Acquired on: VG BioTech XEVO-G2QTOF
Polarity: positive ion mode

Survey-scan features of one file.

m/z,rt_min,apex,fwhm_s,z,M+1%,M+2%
992.581,6.53,2.5e2,5,-,-,-
211.113,6.53,2.0e2,6,-,-,-
751.391,6.53,1.8e2,6,-,-,-
379.333,6.53,1.6e2,5,-,-,-
527.236,6.55,5.9e2,6,-,-,-
201.161,6.55,4.2e2,7,-,-,-
997.512,6.55,4.0e2,3,-,-,-
217.196,6.55,3.9e2,8,-,-,-
534.355,6.55,3.1e2,6,-,-,-
287.241,6.55,2.4e2,7,-,-,-
535.237,6.55,2.1e2,8,-,-,-
135.081,6.55,1.5e2,8,-,-,-
158.001,6.56,2.9e2,13,-,-,-
219.177,6.56,2.1e2,7,-,-,-
488.304,6.58,8.0e2,7,1,22,-
516.332,6.58,5.0e2,7,-,-,-
509.233,6.58,4.5e2,3,-,-,-
467.241,6.58,3.7e2,11,-,-,-
662.257,6.58,2.2e2,5,-,-,-
545.241,6.58,2.2e2,8,-,-,-
567.226,6.58,2.1e2,10,-,-,-
195.991,6.58,1.8e2,7,-,-,-
416.229,6.58,1.6e2,4,-,-,-
485.240,6.58,1.6e2,4,-,-,-
975.560,6.58,1.3e2,8,-,-,-
489.298,6.59,2.7e2,3,-,-,-
523.206,6.59,2.7e2,6,-,-,-
186.955,6.59,2.6e2,15,-,-,-
707.361,6.60,3.6e2,2,-,-,-
449.229,6.60,3.5e2,17,1,30,-
485.261,6.60,1.4e2,8,-,-,-
415.224,6.61,4.6e2,10,-,-,-
423.289,6.61,4.0e2,4,-,-,-
425.295,6.61,2.4e2,4,-,-,-
184.985,6.61,2.3e2,20,-,-,-
580.303,6.61,1.9e2,15,-,-,-
526.226,6.61,1.3e2,3,-,-,-
465.226,6.61,4.3e2,6,-,-,-
269.188,6.61,3.2e2,7,-,-,-
533.233,6.61,2.1e2,8,-,-,-
